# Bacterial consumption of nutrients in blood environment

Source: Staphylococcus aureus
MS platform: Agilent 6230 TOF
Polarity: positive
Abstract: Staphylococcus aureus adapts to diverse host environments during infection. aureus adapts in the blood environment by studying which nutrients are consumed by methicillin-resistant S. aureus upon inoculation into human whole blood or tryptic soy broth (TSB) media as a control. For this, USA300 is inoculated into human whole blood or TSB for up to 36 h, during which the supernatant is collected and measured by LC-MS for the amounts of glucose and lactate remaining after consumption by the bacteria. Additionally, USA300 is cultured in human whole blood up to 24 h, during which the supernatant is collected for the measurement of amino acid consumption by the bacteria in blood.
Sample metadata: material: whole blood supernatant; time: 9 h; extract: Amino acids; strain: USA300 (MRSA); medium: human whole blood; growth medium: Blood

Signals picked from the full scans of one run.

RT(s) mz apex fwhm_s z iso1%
713 587.278 8.8e3 143 - -
713 780.369 8.1e3 9 - -
713 717.328 7.4e3 12 - -
713 1086.488 7.4e3 14 - -
713 498.266 7.2e3 5 - -
713 260.175 6.8e3 12 - -
714 677.338 7.8e3 172 - -
715 353.138 1.3e4 17 - -
715 196.108 8.4e3 16 - -
715 371.253 7.1e3 8 - -
716 365.180 1.1e4 47 - -
717 310.196 1.6e4 17 - -
717 222.124 8.7e3 26 - -
717 952.391 8.0e3 370 - -
717 263.171 6.8e3 14 - -
718 331.156 2.1e4 15 - -
718 487.355 7.7e3 13 - -
718 1010.451 7.1e3 18 - -
719 611.298 3.4e4 11 2 45
719 863.425 2.6e4 12 1 39
719 505.273 2.6e4 5 2 39
719 619.286 2.0e4 10 2 53
719 543.232 2.0e4 13 - -
719 191.137 1.8e4 9 - -
719 232.109 1.7e4 19 - -
719 779.380 1.6e4 10 2 63
719 1031.507 1.4e4 12 1 48
719 377.177 1.4e4 11 - -
719 703.329 1.3e4 11 2 69
719 347.138 1.3e4 12 - -
719 787.370 1.1e4 7 - -
719 595.247 1.0e4 12 - -
719 881.367 9.6e3 152 - -
719 763.326 9.4e3 11 - -
719 640.286 8.7e3 8 - -
719 879.398 8.5e3 10 - -
719 831.320 8.2e3 11 - -
719 495.143 8.1e3 13 - -
719 663.237 7.8e3 10 - -
719 732.319 7.8e3 10 - -
719 999.424 7.5e3 13 - -
719 724.322 7.4e3 11 - -
719 545.244 7.1e3 10 - -
719 679.278 6.8e3 9 - -
719 677.326 6.7e3 12 - -
720 513.260 2.1e4 7 1 29
720 499.238 2.1e4 15 1 38
720 527.757 2.0e4 8 - -
720 535.247 1.9e4 12 2 55
720 210.118 1.8e4 37 - -
720 375.146 1.7e4 14 - -
720 555.292 1.7e4 14 - -
720 524.253 1.7e4 11 2 61
720 477.276 1.6e4 11 - -
720 695.842 1.4e4 9 2 124
720 556.278 1.2e4 14 - -
720 157.078 1.2e4 10 - -
720 56.050 1.2e4 14 - -
720 711.316 1.2e4 12 - -
720 1002.455 1.1e4 18 2 97
720 417.125 9.9e3 14 - -
720 585.241 9.6e3 8 - -
720 264.194 8.4e3 17 - -
720 608.291 8.4e3 4 - -
720 502.265 8.0e3 9 - -
720 705.291 8.0e3 11 - -
720 541.253 7.9e3 55 - -
720 622.787 7.9e3 4 - -
720 144.119 7.6e3 41 - -
720 808.361 7.6e3 9 - -
720 205.156 7.5e3 8 - -
720 564.231 7.3e3 7 - -
720 605.409 7.2e3 12 - -
720 824.322 7.1e3 42 - -
720 991.464 7.1e3 15 2 104
720 816.354 6.6e3 8 - -
721 61.029 3.7e4 31 - -
721 208.052 2.1e4 8 - -
721 99.092 2.0e4 53 - -
721 285.124 1.3e4 11 - -
721 700.317 1.2e4 13 1 54
721 495.247 1.0e4 13 - -
721 193.096 9.9e3 8 - -
721 532.241 9.6e3 10 - -
721 718.330 8.1e3 9 - -
721 550.237 8.1e3 5 - -
721 734.377 7.7e3 7 - -
722 61.054 2.8e4 29 - -
722 616.289 1.2e4 7 - -
722 365.176 1.0e4 33 - -
722 55.053 1.0e4 63 - -
722 490.227 7.8e3 173 - -
722 1042.457 7.2e3 13 - -
722 616.780 6.7e3 6 - -
723 712.411 3.3e4 10 1 41
723 174.127 2.8e4 13 - -
723 322.192 1.3e4 60 - -
723 615.323 1.3e4 8 - -
723 166.129 9.9e3 10 - -
723 289.127 9.6e3 4 - -
723 257.134 7.9e3 10 - -
723 151.128 7.1e3 67 - -
723 349.184 6.9e3 10 - -
723 462.218 6.6e3 63 - -
724 200.179 3.4e4 9 - -
724 250.181 1.6e4 43 - -
724 406.332 1.6e4 15 - -
724 408.314 8.6e3 35 - -
724 487.363 8.0e3 20 - -
724 603.796 7.7e3 7 2 81
724 360.328 6.9e3 102 - -
725 278.214 2.4e4 554 - -
725 241.105 1.6e4 5 - -
725 355.275 1.5e4 14 - -
725 266.162 1.4e4 8 - -
725 422.306 1.4e4 5 - -
725 311.143 1.4e4 24 - -
725 505.192 6.8e3 6 - -
726 447.146 1.2e4 22 - -
726 74.061 1.1e4 8 - -
726 351.184 7.3e3 4 - -
727 189.059 1.9e4 20 - -
727 239.117 9.5e3 11 - -
727 255.108 7.5e3 7 - -
728 118.530 3.6e4 12 - -
728 181.065 2.7e4 12 - -
728 108.080 2.7e4 135 - -
728 182.133 1.7e4 14 - -
729 269.109 2.7e4 58 - -
729 293.160 1.1e4 16 - -
730 85.034 2.0e4 41 - -
730 89.010 1.6e4 11 - -
730 118.031 1.4e4 10 - -
730 97.518 8.6e3 9 - -
730 482.278 6.8e3 16 - -
730 426.221 6.6e3 14 - -
731 82.998 3.1e4 14 - -
731 241.037 2.9e4 15 - -
731 182.990 2.9e4 12 - -
731 109.524 2.5e4 11 - -
731 132.573 2.2e4 11 - -
731 141.961 1.4e4 14 - -
732 224.016 2.5e4 15 - -
732 74.033 2.0e4 35 - -
732 74.528 2.0e4 34 - -
732 188.196 1.5e4 11 - -
732 329.967 1.2e4 8 - -
732 199.081 8.1e3 5 - -
732 181.993 7.6e3 8 - -
733 233.113 2.0e4 11 - -
733 76.529 1.9e4 33 - -
733 176.552 1.6e4 32 - -
733 104.055 1.2e4 32 - -
733 68.996 1.1e4 29 - -
733 240.032 9.6e3 6 - -
733 126.567 8.5e3 24 - -
734 226.016 3.5e4 12 - -
734 112.019 3.0e4 16 - -
734 151.037 2.7e4 19 - -
734 76.029 2.6e4 57 - -
734 299.050 2.3e4 11 - -
734 232.108 2.2e4 42 - -
734 215.096 2.0e4 32 - -
734 192.064 2.0e4 23 - -
734 211.091 1.9e4 11 - -
734 228.013 1.6e4 11 - -
734 186.987 1.3e4 7 - -
734 92.531 1.3e4 40 - -
734 276.156 1.2e4 21 - -
734 301.056 1.1e4 11 - -
734 196.097 8.4e3 8 - -
734 287.082 8.1e3 6 - -
734 82.504 7.8e3 10 - -
734 297.062 7.2e3 9 - -
734 388.003 6.9e3 5 - -
735 189.054 1.6e4 33 - -
735 210.091 1.6e4 31 - -
735 126.507 1.5e4 29 - -
735 252.020 1.3e4 62 - -
735 67.523 1.0e4 38 - -
735 135.103 9.1e3 7 - -
735 219.112 8.6e3 29 - -
735 143.961 7.7e3 8 - -
736 164.037 3.3e4 31 2 31
736 167.534 1.7e4 30 - -
736 149.579 1.4e4 29 - -
736 135.515 1.0e4 31 - -
736 191.545 9.5e3 10 - -
736 273.163 6.6e3 12 - -
737 132.074 3.5e4 34 - -
737 112.553 1.9e4 28 - -
737 262.113 1.8e4 7 - -
737 300.039 1.3e4 8 - -
737 409.193 1.2e4 35 - -
737 327.074 1.0e4 8 - -
737 211.037 9.8e3 8 - -
737 241.206 9.6e3 14 - -
737 375.084 9.2e3 13 - -
737 200.561 6.6e3 6 - -
738 181.099 3.2e4 6 - -
